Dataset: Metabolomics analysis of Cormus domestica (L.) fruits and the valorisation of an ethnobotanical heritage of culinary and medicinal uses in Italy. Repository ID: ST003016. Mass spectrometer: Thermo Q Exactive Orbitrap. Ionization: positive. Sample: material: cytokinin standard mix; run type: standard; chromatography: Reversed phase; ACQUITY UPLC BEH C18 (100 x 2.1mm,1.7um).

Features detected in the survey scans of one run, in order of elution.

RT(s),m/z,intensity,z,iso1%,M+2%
630,384.7756,4.7e5,-,-,-
630,457.3131,4.0e5,-,-,-
630,746.5621,3.6e5,-,-,-
630,162.9498,2.7e5,-,-,-
630,377.3258,1.9e6,1,23,-
630,614.4834,1.9e6,1,36,-
630,350.3263,1.7e6,1,23,-
630,707.4912,1.1e6,-,-,-
630,162.9916,9.4e5,-,-,-
630,421.3520,7.6e5,-,-,-
630,413.2864,5.6e5,-,-,-
630,509.4046,5.1e5,-,-,-
630,428.8017,3.5e5,-,-,-
630,362.3263,3.2e5,-,-,-
630,277.2137,1.4e6,-,-,-
630,658.5095,1.2e6,1,40,-
630,333.2997,5.2e5,-,-,-
630,239.1487,4.9e5,-,-,-
630,371.2557,3.7e5,-,-,-
630,347.2554,3.5e5,-,-,-
630,296.1919,2.9e5,-,-,-
630,130.9638,2.8e5,-,-,-
631,702.5360,7.1e5,1,42,-
631,465.3781,6.6e5,-,-,-
631,751.5176,4.9e5,-,-,-
631,453.2929,3.5e5,-,-,-
631,141.0908,3.2e5,-,-,-
631,408.3680,2.8e5,-,-,-
631,369.2608,6.8e5,-,-,-
631,708.4946,4.1e5,-,-,-
631,104.1068,2.9e5,-,-,-
631,325.2131,3.0e5,-,-,-
632,409.7679,3.9e5,-,-,-
632,116.9902,3.7e5,-,-,-
632,176.0227,2.7e5,-,-,-
632,297.2787,2.5e6,1,21,-
632,325.2348,9.6e5,-,-,-
632,165.0912,4.7e5,-,-,-
632,353.2450,4.1e5,-,-,-
633,575.2832,4.3e5,-,-,-
633,553.4308,3.3e5,-,-,-
633,207.0015,3.1e5,-,-,-
633,307.2031,3.1e5,-,-,-
633,523.3603,4.7e5,-,-,-
633,309.2763,4.2e5,-,-,-
633,285.2211,2.9e5,-,-,-
634,329.2448,3.7e5,-,-,-
634,371.2317,4.6e5,-,-,-
634,619.3095,4.4e5,-,-,-
634,128.9887,2.7e5,-,-,-
635,141.9584,1.1e6,-,-,-
635,427.3031,3.4e5,-,-,-
635,149.0230,1.4e6,-,-,-
635,499.1278,4.9e5,1,48,-
635,329.2684,4.3e5,-,-,-
635,323.1957,2.7e5,-,-,-
636,351.2503,2.4e6,1,26,-
636,377.2659,2.3e6,1,21,-
636,383.2764,6.7e5,-,-,-
636,368.4248,1.3e6,1,27,-
636,663.3357,3.0e5,-,-,-
636,299.1898,2.7e5,-,-,-
636,405.2033,6.5e5,-,-,-
637,303.2293,3.0e5,-,-,-
637,168.9473,2.9e5,-,-,-
637,339.2504,1.4e6,-,-,-
637,322.2714,6.1e5,-,-,-
638,282.2215,1.6e6,1,28,-
638,329.2448,5.9e5,-,-,-
638,159.0157,3.4e5,-,-,-
638,427.3030,3.4e5,-,-,-
639,371.1623,6.1e5,-,-,-
639,438.5030,4.0e5,-,-,-
639,141.9584,1.3e6,-,-,-
639,295.2243,5.9e5,-,-,-
639,313.2735,1.0e6,-,-,-
639,263.2367,2.7e5,-,-,-
640,295.2630,9.5e5,-,-,-
640,281.2451,6.7e5,-,-,-
640,330.3000,6.2e5,-,-,-
640,537.3759,7.4e5,-,-,-
640,351.2293,5.2e5,-,-,-
640,438.2874,3.9e5,-,-,-
640,376.3182,3.4e5,-,-,-
640,351.2868,2.9e5,-,-,-
640,416.2740,4.6e5,-,-,-
640,397.2921,2.9e5,-,-,-
640,408.9189,2.8e5,-,-,-
640,198.1275,2.7e5,-,-,-
641,149.0230,1.5e6,-,-,-
641,672.5251,6.3e5,1,36,-
641,721.5070,5.1e5,-,-,-
641,628.4990,9.7e5,1,37,-
641,677.4806,9.7e5,1,41,-
641,339.1574,7.8e5,-,-,-
641,91.9798,2.7e5,-,-,-
641,589.4281,2.5e6,1,36,-
641,540.4466,2.0e6,1,28,-
641,496.4204,1.9e6,1,28,-
641,452.3942,1.7e6,1,31,-
641,633.4544,1.6e6,1,37,-
641,408.3681,1.5e6,1,27,-
641,584.4728,1.5e6,1,32,-
641,394.2612,6.0e5,-,-,-
641,396.2710,5.2e5,-,-,-
641,716.5513,4.1e5,-,-,-
641,436.3991,3.9e5,-,-,-
641,87.0825,3.3e5,-,-,-
641,479.3939,3.2e5,-,-,-
641,88.9524,3.2e5,-,-,-
641,333.0484,2.9e5,-,-,-
642,353.2660,2.1e6,1,23,-
642,151.0963,8.5e5,-,-,-
642,391.3414,7.7e5,-,-,-
642,361.2708,4.5e5,-,-,-
642,435.3677,3.4e5,-,-,-
642,392.3729,3.3e5,-,-,-
642,385.2714,2.7e5,-,-,-
642,364.3418,8.9e5,-,-,-
642,378.2214,5.1e5,-,-,-
642,303.2314,3.8e5,-,-,-
643,363.2867,4.6e5,-,-,-
643,291.2292,2.9e5,-,-,-
643,165.9876,2.7e5,-,-,-
643,149.0230,1.3e6,-,-,-
643,116.9900,3.9e5,-,-,-
643,384.3105,2.0e6,1,20,-
643,400.3050,1.9e6,1,26,-
643,161.0958,1.3e6,-,-,-
643,320.2349,6.1e5,-,-,-
643,377.2087,5.1e5,-,-,-
643,372.2480,4.1e5,-,-,-
643,170.9574,2.8e5,-,-,-
643,389.3969,2.7e5,-,-,-
644,265.1797,1.4e6,-,-,-
644,141.9584,1.2e6,-,-,-
644,159.1166,6.7e5,-,-,-
644,273.1458,6.2e5,-,-,-
644,149.0181,5.0e5,-,-,-
644,177.0911,4.4e5,-,-,-
644,175.1115,3.2e5,-,-,-
644,199.1690,3.0e5,-,-,-
644,347.2554,2.3e6,1,22,-
644,633.1496,7.2e5,1,47,43
644,149.0061,5.7e5,-,-,-
644,628.1946,4.3e5,-,-,-
644,451.3029,3.7e5,-,-,-
644,449.3723,5.7e5,-,-,-
644,427.3894,5.1e5,-,-,-
645,149.0230,1.7e6,-,-,-
645,180.9091,2.7e5,-,-,-
645,141.9583,1.1e6,-,-,-
645,415.2363,7.2e5,-,-,-
645,331.2841,7.1e5,-,-,-
645,421.2535,6.1e5,-,-,-
645,348.3103,3.4e5,-,-,-
645,155.1064,3.1e5,-,-,-
646,379.2815,2.5e6,-,-,-
646,369.2399,7.2e5,-,-,-
646,267.1201,3.1e5,-,-,-
647,171.0737,3.9e5,-,-,-
647,165.9877,3.0e5,-,-,-
647,363.2503,1.1e6,-,-,-
647,293.2473,8.5e5,-,-,-
647,451.3390,3.2e5,-,-,-
648,466.5341,2.2e6,1,34,-
648,319.1946,7.7e5,-,-,-
648,149.0061,6.8e5,-,-,-
648,343.1607,5.4e5,-,-,-
648,285.1308,2.7e5,-,-,-
648,265.1796,1.3e6,-,-,-
648,325.2111,1.3e6,-,-,-
648,400.3049,1.2e6,-,-,-
648,135.0802,1.0e6,-,-,-
648,118.0774,3.7e5,-,-,-
648,393.1981,3.7e5,-,-,-
648,175.1115,3.1e5,-,-,-
648,384.3104,1.3e6,1,27,-
648,159.1166,8.7e5,-,-,-
648,281.2451,7.1e5,-,-,-
648,160.1245,4.2e5,-,-,-
648,351.2208,2.7e5,-,-,-
649,187.1327,2.6e5,-,-,-
649,395.2553,9.3e5,-,-,-
649,357.2996,8.1e5,-,-,-
649,374.3263,6.5e5,-,-,-
649,441.2522,6.2e5,-,-,-
649,198.1275,3.5e5,-,-,-
649,408.3682,3.4e5,-,-,-
649,339.2884,3.2e5,-,-,-
650,141.9584,1.1e6,-,-,-
650,149.0070,6.6e5,-,-,-
650,447.2691,4.6e5,-,-,-
650,297.2788,3.4e5,-,-,-
650,104.1068,2.8e5,-,-,-
650,336.2319,1.8e6,-,-,-
650,228.1956,6.5e5,-,-,-
650,211.1299,2.9e5,-,-,-
650,186.1179,2.7e5,-,-,-
651,408.3080,1.3e6,1,26,-
